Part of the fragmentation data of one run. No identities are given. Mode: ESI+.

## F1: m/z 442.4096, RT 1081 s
mass,Rel. Int.
425.3802,100
407.3679,41
426.3809,19
163.1485,18
177.1639,18
231.2109,16
299.2726,11
245.2258,9
408.3704,8
195.1743,5
217.1945,5
205.1945,4
203.1787,4
189.1635,3
311.2729,3
175.1481,3
329.2820,3
207.1742,3

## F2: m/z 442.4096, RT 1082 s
mass,Rel. Int.
425.3799,100
407.3676,37
163.1485,20
177.1639,19
426.3812,19
231.2107,17
299.2729,12
245.2261,10
408.3690,7
195.1745,6
217.1956,5
205.1948,5
203.1791,4
109.1012,3
191.1788,3
207.1739,3
311.2725,3
175.1472,3

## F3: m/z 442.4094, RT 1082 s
mass,Rel. Int.
425.3794,100
407.3673,31
163.1479,18
177.1636,17
426.3805,17
231.2104,16
299.2725,11
245.2259,9
408.3696,7
195.1740,5
217.1937,5
205.1946,4
203.1791,4
311.2736,3
207.1733,3
109.1009,3
329.2830,2
189.1632,2

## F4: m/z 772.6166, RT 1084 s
mass,Rel. Int.
395.3661,100
411.3604,67
396.3701,16
393.3477,14
412.3625,12
317.2810,9
441.3760,8
423.3591,8
159.1162,7
279.2307,7
217.1919,7
191.1770,6
309.2027,6
133.1023,6
394.3485,5
203.1843,5
175.1485,5
297.2435,5

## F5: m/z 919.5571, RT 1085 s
mass,Rel. Int.
919.5561,100
575.2640,46
591.2651,21
576.2660,9
901.5558,8
677.2896,7
592.2676,5
719.3301,5
593.2741,4
609.2701,4
425.3724,3
515.2568,2
575.3259,2
221.1178,2
720.3456,2
159.1108,2
201.1555,2
147.0445,2

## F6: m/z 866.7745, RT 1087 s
mass,Rel. Int.
425.3761,100
407.3650,20
426.3792,17
442.4000,16
219.2104,6
205.1949,6
163.1470,4
443.4112,4
189.1628,3
95.0888,3
177.1645,2
231.2099,2
408.3674,2
135.1190,2

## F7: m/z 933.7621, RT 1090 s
mass,Rel. Int.
605.2476,100
189.1543,89
397.3098,87
603.5268,82
151.1147,81
881.6920,62
239.1836,61
209.1544,57
267.1712,57
149.0919,57
164.1090,54
215.1729,54
205.1922,53
133.0995,51
193.0910,51
435.3262,51
916.6938,46
577.2311,45

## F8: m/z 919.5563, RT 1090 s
mass,Rel. Int.
591.2587,100
919.5541,33
592.2633,24
531.2380,6
179.1046,4
593.2780,4
575.2579,3
609.2669,3
607.2593,3
563.2619,2
676.3002,2

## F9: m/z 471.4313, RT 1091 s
mass,Rel. Int.
453.3340,100
109.1055,65
454.3392,65
349.3478,56
97.1051,52
437.3473,52
350.3517,45
203.1746,43
149.1299,40
291.2259,38
453.4309,38
455.3808,37
149.0970,35
435.3137,35
454.3820,34
455.4133,33
205.1975,33
177.1620,32

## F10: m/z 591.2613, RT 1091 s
mass,Rel. Int.
591.2587,100
177.0549,65
531.2385,45
379.3911,22
489.2271,12
532.2475,11
535.2318,10
475.2173,8
145.0307,7
547.2352,7
563.2592,7
178.0535,6
476.2125,5
380.3965,4
380.4113,4
503.2406,3
191.1761,3
167.9940,3

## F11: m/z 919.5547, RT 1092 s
mass,Rel. Int.
919.5507,100
591.2614,72
592.2662,20
593.2724,9
901.5482,5
609.2616,5
902.5577,5
575.2607,5
676.3134,4
175.1383,4
245.2217,3
117.0929,3
531.2408,3
675.3077,2
439.3524,2
441.3710,2
564.2739,2
520.2510,2

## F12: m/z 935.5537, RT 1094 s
mass,Rel. Int.
935.5493,100
606.2852,14
707.3104,8
520.2491,8
575.2706,5
607.2853,3
607.2671,3
607.2248,3
593.2743,3
519.2431,2
515.2390,2
548.2830,2
708.3021,2
886.5538,2
918.5504,2
147.1143,2
492.2493,2
521.2463,2

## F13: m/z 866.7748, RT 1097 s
mass,Rel. Int.
425.3778,100
407.3669,25
442.4043,23
426.3808,17
125.0959,14
205.1947,10
127.1116,7
408.3679,5
109.1009,4
219.1735,4
443.4045,4
233.1894,2
203.1808,2
221.1898,2
191.1789,2

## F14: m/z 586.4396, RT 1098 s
mass,Rel. Int.
586.4348,100
530.3738,71
474.3132,26
531.3794,15
409.3763,6
177.0558,5
475.3155,5
410.3809,4
418.2520,4
205.1922,3
326.3087,2
203.1802,2
91.0558,2
369.3519,2
189.1649,2
201.1628,2
201.1252,2
149.1322,2

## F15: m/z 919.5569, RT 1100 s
mass,Rel. Int.
919.5541,100
691.3152,10
575.2630,9
117.0904,6
593.2736,5
592.2628,3
606.2745,3
692.3140,2
901.5754,2
591.2588,2
902.5433,2
273.2094,2
177.0534,2
719.3593,2
175.1341,2
207.1259,2
128.1022,1
262.1448,1

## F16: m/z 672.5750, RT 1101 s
mass,Rel. Int.
341.3042,100
603.5323,99
495.4027,75
337.2719,57
604.5350,22
263.2346,18
496.4038,12
95.0851,11
509.4155,10
342.3093,10
119.0845,9
81.0669,8
245.2267,7
338.2779,6
203.1816,5
455.3405,5
267.2685,5
155.1066,5

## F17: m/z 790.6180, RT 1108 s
mass,Rel. Int.
411.3607,100
395.3666,78
412.3643,22
393.3502,17
317.2833,15
396.3684,14
157.1000,5
299.2727,5
145.1007,5
159.1166,4
275.2726,4
81.0689,4
383.3685,4
135.1175,3
147.1152,3
133.1013,3
95.0862,3
201.1609,3

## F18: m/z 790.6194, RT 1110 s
mass,Rel. Int.
411.3618,100
395.3664,72
412.3647,20
393.3508,20
317.2828,17
396.3703,14
299.2721,6
157.1016,4
159.1167,4
145.1013,4
81.0696,4
383.3648,4
133.1015,3
275.2729,3
135.1170,3
394.3514,3
105.0696,3
318.2848,3

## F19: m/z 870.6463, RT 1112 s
mass,Rel. Int.
313.1791,100
295.1677,78
267.1737,39
277.1562,15
573.3939,11
314.1845,11
253.1222,11
279.2312,10
296.1714,9
555.3821,8
211.1119,8
225.1251,7
285.1831,7
159.0812,6
209.1309,6
599.5025,6
279.1796,6
95.0864,5

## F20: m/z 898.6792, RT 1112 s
mass,Rel. Int.
295.1685,100
267.1729,40
313.1788,34
573.3912,29
555.3831,24
277.1581,12
277.2184,12
296.1708,10
225.1268,10
201.0903,10
249.1648,9
285.1855,9
239.1429,9
207.1182,8
211.1096,8
253.1220,7
175.0730,7
269.1870,7

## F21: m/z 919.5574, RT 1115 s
mass,Rel. Int.
919.5578,100
593.2755,26
635.2866,11
622.2795,10
594.2834,5
575.2581,5
591.2578,4
901.5413,4
592.2619,2
518.2289,2
636.2890,2
609.2773,1
652.2964,1
576.2695,1
623.2803,1
621.2837,1
119.0840,1
519.2301,1

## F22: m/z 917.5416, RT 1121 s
mass,Rel. Int.
917.5403,100
899.5222,10
620.2637,7
900.5427,7
589.2434,7
651.2758,4
534.2185,3
607.2418,3
606.2828,3
651.3160,2
621.2565,2
661.3107,2
474.2087,2
117.0876,2
165.0891,2
275.2035,2
652.2930,2
607.2973,2

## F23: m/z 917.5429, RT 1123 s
mass,Rel. Int.
917.5419,100
620.2633,13
534.2255,7
589.2448,5
621.2711,3
900.5342,2
533.2214,2
590.2459,2
607.2563,1
535.2323,1
529.2214,1
562.2559,1
899.5339,1
561.2471,1
620.3419,1
619.2557,1
474.2042,1
588.2374,1

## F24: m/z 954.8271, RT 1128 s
mass,Rel. Int.
409.3837,100
469.4040,31
410.3862,21
219.2110,17
191.1795,17
486.4308,11
137.1322,7
470.4070,6
205.1948,6
259.2415,6
95.0852,4
109.1014,4
217.1955,4
203.1781,4
149.1327,3
163.1472,3
179.1796,3
123.1171,3

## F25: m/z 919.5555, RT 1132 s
mass,Rel. Int.
919.5557,100
590.2481,39
589.2491,14
635.2803,14
591.2559,9
622.2784,6
593.2866,5
395.3653,4
676.2701,4
191.1793,4
901.5653,3
440.3520,3
535.2385,3
676.2565,3
93.0709,3
88.0799,3
530.2063,3
291.2206,3

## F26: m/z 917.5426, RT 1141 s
mass,Rel. Int.
917.5422,100
589.2431,46
590.2443,11
620.2655,10
675.2818,6
561.2495,4
534.2209,4
529.2313,4
147.0423,3
883.5341,3
676.2855,2
623.4948,2
621.2659,2
533.2221,2
474.2057,2
900.5449,1
81.0712,1
562.2476,1

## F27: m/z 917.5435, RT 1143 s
mass,Rel. Int.
917.5431,100
620.2645,20
589.2423,13
534.2281,6
621.2685,4
561.2496,3
533.2147,2
607.2607,2
590.2445,2
562.2607,2
900.5492,2
899.5431,2
589.3065,1
589.3226,1
88.0812,1
147.0425,1
649.2734,1
535.2209,1

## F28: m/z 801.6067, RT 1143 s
mass,Rel. Int.
147.0443,100
801.5996,18
383.3307,14
419.2783,5
177.1622,4
148.0484,4
119.0474,2
189.1616,2

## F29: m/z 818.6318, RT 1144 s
mass,Rel. Int.
147.0450,100
801.6067,15
383.3322,12
148.0474,7
547.4648,6
419.2764,4
802.6051,4
175.1329,3
161.1284,3
119.0519,2
169.1223,2
147.0788,2

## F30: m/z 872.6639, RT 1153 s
mass,Rel. Int.
313.1815,100
295.1694,67
599.5101,37
577.5178,32
573.4884,28
267.1741,23
261.2233,21
600.5109,14
253.1244,11
277.1651,11
175.1463,10
399.3330,10
121.1024,9
239.1846,9
161.1345,9
205.1588,8
296.1704,8
381.3155,8

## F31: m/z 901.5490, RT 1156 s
mass,Rel. Int.
589.2451,100
901.5438,29
590.2502,23
883.5405,11
529.2224,4
884.5514,3
117.0900,2

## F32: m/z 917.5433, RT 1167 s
mass,Rel. Int.
917.5399,100
623.5089,12
620.2601,12
589.2365,9
259.2015,8
416.3479,7
534.2294,6
187.1473,5
425.3517,5
575.2601,5
95.0867,5
595.4825,4
205.1617,4
590.2507,4
441.3326,4
135.1051,4
175.1308,4
181.1198,4

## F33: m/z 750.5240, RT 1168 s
mass,Rel. Int.
88.0757,100
663.4550,37
750.5251,33
664.4613,13
607.3909,12
117.0964,6
551.3271,5
89.0822,3
175.1319,3
552.3457,2
101.0989,2
88.1111,2
423.3617,2

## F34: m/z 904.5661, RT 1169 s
mass,Rel. Int.
904.5650,100
575.2627,26
661.3079,21
662.3077,20
576.2628,16
886.5645,6
660.2875,4
869.6777,4
459.2139,3
460.2155,3
242.1782,3
515.2605,3
104.0776,3
577.5090,3
487.2533,3
577.2666,2
473.2437,2
163.1128,2

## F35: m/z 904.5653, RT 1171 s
mass,Rel. Int.
904.5653,100
661.2997,17
662.3083,13
576.2651,12
575.2657,12
886.5643,5
660.2859,2
870.5566,2
885.5715,2
515.2521,2
887.5643,2
887.5824,2
575.3249,2
233.1718,2
591.2505,1
117.0904,1
575.3359,1
577.2634,1

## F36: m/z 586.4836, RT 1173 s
mass,Rel. Int.
429.3727,100
430.3789,92
431.3848,36
165.0911,31
409.3836,10
430.4325,5
432.3911,4
313.2762,3
551.4996,2
166.0938,2
139.0750,2
410.3909,2
163.1132,2
177.1634,2
111.1186,2

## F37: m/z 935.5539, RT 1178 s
mass,Rel. Int.
935.5538,100
503.2490,36
693.2946,17
607.2570,13
504.2517,7
313.2699,4
867.7047,4
694.2965,4
133.1030,4
149.1315,4
608.2592,3
507.3960,3
467.3725,3
589.4849,2
275.2037,2
137.0983,2
175.1149,2
593.2706,2

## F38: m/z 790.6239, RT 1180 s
mass,Rel. Int.
411.3623,100
395.3673,88
412.3646,25
393.3511,21
396.3740,13
317.2851,13
383.3655,5
411.4093,5
95.0844,4
107.0868,4
394.3519,4
81.0694,4
299.2742,3
177.1635,3
147.1170,3
97.1025,3
131.0823,3
157.1019,3

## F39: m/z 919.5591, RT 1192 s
mass,Rel. Int.
919.5564,100
591.2601,64
677.2928,15
592.2596,12
531.2354,3
559.2366,3
205.1612,2
95.0850,2
503.2487,2
678.3019,2
590.2461,2
189.1580,2
901.5605,1
165.0909,1

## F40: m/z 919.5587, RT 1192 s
mass,Rel. Int.
919.5566,100
591.2593,77
677.2977,17
592.2628,14
678.2925,4
531.2360,4
609.2770,4
476.2530,2
676.2855,2
559.2318,2
503.2470,2

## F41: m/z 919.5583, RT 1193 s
mass,Rel. Int.
919.5573,100
591.2617,85
677.3018,19
592.2607,17
678.3096,6
659.2872,3
531.2366,2
476.2585,2
117.0903,2
503.2434,2
609.2801,2

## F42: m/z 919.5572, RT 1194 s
mass,Rel. Int.
919.5584,100
591.2618,68
592.2665,20
677.2992,14
531.2454,4
678.3101,3
559.2546,2
590.2562,2
609.2650,2
559.2390,2

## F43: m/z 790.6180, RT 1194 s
mass,Rel. Int.
411.3626,100
395.3679,67
412.3648,19
393.3486,18
317.2850,15
396.3723,14
133.1008,7
159.1153,6
163.1501,5
157.0995,5
394.3532,5
95.0863,4
299.2788,4
411.4293,4
81.0734,4
161.1331,4
83.0860,3
253.1977,3

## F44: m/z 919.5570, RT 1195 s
mass,Rel. Int.
919.5593,100
591.2631,76
677.2993,25
592.2646,19
117.0925,5
531.2360,4
659.2843,3
659.2737,3
678.2964,3
159.1186,2
609.2657,2
175.1415,2
536.2560,2
477.2610,2
591.3445,2
233.1750,2
279.2325,2
425.3710,2

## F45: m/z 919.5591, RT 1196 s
mass,Rel. Int.
919.5617,100
591.2596,72
677.2940,16
592.2643,8
135.1192,4
678.2972,4
439.3512,4
424.3673,4
109.0630,3
678.3325,3
163.1476,3
99.0814,3
870.7352,3
117.0893,3
95.0879,3
119.0842,3
467.3904,3
531.2469,2

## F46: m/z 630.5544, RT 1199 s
mass,Rel. Int.
357.3013,100
595.5368,20
358.3062,14
441.3752,13
407.3669,11
329.2704,7
385.3314,6
109.1017,6
442.3763,6
325.2924,5
229.1958,5
191.1779,4
95.0866,4
596.5227,4
187.1515,4
163.1495,3
149.1382,3
239.2376,3

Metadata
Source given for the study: eudicotyledons
Acquired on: Maxis II q-TOF
Preparation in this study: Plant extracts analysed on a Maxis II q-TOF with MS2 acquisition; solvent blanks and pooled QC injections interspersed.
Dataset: Various plant parts
